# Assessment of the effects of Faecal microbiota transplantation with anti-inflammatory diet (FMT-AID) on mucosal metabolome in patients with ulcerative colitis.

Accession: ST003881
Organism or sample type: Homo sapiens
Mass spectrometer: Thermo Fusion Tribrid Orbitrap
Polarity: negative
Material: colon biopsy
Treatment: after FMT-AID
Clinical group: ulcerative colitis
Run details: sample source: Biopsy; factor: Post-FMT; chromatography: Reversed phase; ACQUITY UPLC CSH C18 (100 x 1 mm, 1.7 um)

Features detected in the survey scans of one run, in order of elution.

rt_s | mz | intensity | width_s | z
8 | 376.0866 | 1.3e4 | 21 | -
12 | 112.9875 | 1.6e4 | 21 | -
13 | 190.9335 | 1.2e4 | 17 | -
17 | 138.9874 | 1.2e4 | 19 | -
17 | 343.8674 | 1.2e4 | 21 | -
19 | 122.0327 | 1.3e4 | 29 | -
19 | 192.8903 | 1.1e4 | 17 | -
19 | 136.9643 | 1.1e4 | 16 | -
20 | 254.9264 | 1.2e4 | 17 | -
20 | 238.8703 | 1.1e4 | 19 | -
20 | 253.8269 | 1.0e4 | 7 | -
20 | 97.9594 | 1.0e4 | 21 | -
22 | 91.0049 | 2.9e4 | 16 | -
22 | 116.9306 | 1.7e4 | 17 | -
22 | 96.9615 | 1.5e4 | 21 | -
22 | 329.8389 | 1.2e4 | 21 | -
22 | 238.8914 | 1.1e4 | 10 | -
24 | 105.0192 | 6.8e4 | 26 | -
24 | 96.9618 | 1.2e4 | 16 | -
24 | 112.9877 | 1.1e4 | 9 | -
25 | 257.8193 | 1.7e5 | 28 | -
25 | 255.8223 | 1.6e5 | 30 | -
25 | 207.8367 | 1.4e5 | 30 | -
25 | 259.8163 | 5.2e4 | 28 | -
27 | 315.8336 | 4.8e4 | 28 | -
27 | 300.9023 | 1.1e4 | 23 | -
29 | 164.9273 | 2.3e5 | 7 | -
29 | 173.9262 | 2.1e5 | 7 | -
29 | 144.9234 | 1.5e5 | 7 | -
29 | 191.9462 | 1.4e5 | 7 | -
29 | 170.8332 | 8.1e4 | 5 | -
29 | 216.9373 | 7.9e4 | 9 | -
29 | 116.9210 | 7.6e4 | 7 | -
29 | 166.9242 | 6.4e4 | 7 | -
29 | 365.8846 | 5.7e4 | 9 | -
29 | 168.8362 | 5.7e4 | 7 | -
29 | 248.9001 | 4.6e4 | 16 | -
29 | 433.8725 | 1.4e4 | 12 | -
31 | 114.9887 | 2.2e5 | 7 | -
31 | 100.9336 | 1.7e5 | 7 | -
31 | 264.9276 | 1.3e5 | 9 | -
31 | 132.9811 | 1.2e5 | 7 | -
31 | 131.9844 | 1.1e5 | 7 | -
31 | 102.9887 | 1.1e5 | 7 | -
31 | 178.9489 | 1.1e5 | 7 | -
31 | 132.9234 | 9.0e4 | 7 | -
31 | 204.9668 | 8.6e4 | 7 | -
32 | 326.9046 | 2.2e5 | 7 | -
32 | 173.0068 | 1.0e5 | 9 | -
34 | 142.9962 | 1.7e5 | 7 | -
36 | 213.0859 | 1.4e5 | 7 | -
38 | 325.0538 | 1.8e5 | 5 | -
38 | 145.0981 | 1.3e5 | 9 | -
38 | 309.0798 | 1.2e5 | 5 | -
38 | 238.0238 | 7.0e4 | 7 | -
39 | 205.0831 | 9.3e4 | 7 | -
41 | 237.0916 | 2.2e5 | 7 | -
41 | 251.9895 | 2.2e5 | 13 | -
41 | 189.0517 | 2.0e5 | 7 | -
41 | 330.0717 | 1.6e5 | 7 | -
41 | 125.0044 | 1.5e5 | 9 | -
41 | 119.0345 | 1.4e5 | 7 | -
41 | 130.0509 | 1.1e5 | 13 | -
41 | 236.0778 | 8.0e4 | 15 | -
43 | 188.0227 | 2.3e5 | 8 | -
43 | 287.0500 | 2.3e5 | 8 | -
43 | 113.0244 | 1.9e5 | 11 | -
43 | 236.0154 | 1.5e5 | 7 | -
43 | 303.0238 | 1.3e5 | 7 | -
43 | 143.0349 | 1.2e5 | 11 | -
43 | 251.0872 | 1.0e5 | 7 | -
43 | 286.0605 | 5.7e4 | 30 | -
45 | 233.0432 | 2.2e5 | 6 | -
45 | 133.0117 | 2.1e5 | 6 | -
45 | 129.0208 | 1.9e5 | 6 | -
45 | 348.0600 | 1.6e5 | 5 | -
45 | 133.0270 | 1.5e5 | 8 | -
45 | 161.0242 | 1.2e5 | 8 | -
45 | 160.0277 | 8.8e4 | 8 | -
45 | 173.4681 | 7.8e4 | 10 | -
45 | 204.9426 | 7.7e4 | 9 | -
46 | 345.0979 | 2.2e5 | 6 | -
46 | 157.0157 | 2.1e5 | 9 | -
46 | 353.1206 | 2.0e5 | 6 | -
46 | 341.1095 | 2.0e5 | 6 | -
46 | 229.0467 | 2.0e5 | 6 | -
46 | 334.0938 | 1.5e5 | 8 | -
46 | 221.0474 | 1.5e5 | 6 | -
46 | 145.0316 | 1.4e5 | 8 | -
46 | 321.0793 | 1.2e5 | 8 | -
46 | 202.0248 | 1.1e5 | 8 | -
46 | 246.0792 | 1.1e5 | 10 | -
46 | 159.9391 | 1.0e5 | 11 | -
46 | 292.0320 | 1.0e5 | 6 | -
46 | 131.0350 | 8.8e4 | 15 | -
46 | 101.0051 | 7.6e4 | 6 | -
48 | 101.0244 | 1.9e5 | 29 | -
48 | 306.0839 | 1.5e5 | 9 | -
48 | 117.0000 | 1.3e5 | 8 | -
48 | 243.9665 | 1.1e5 | 6 | -
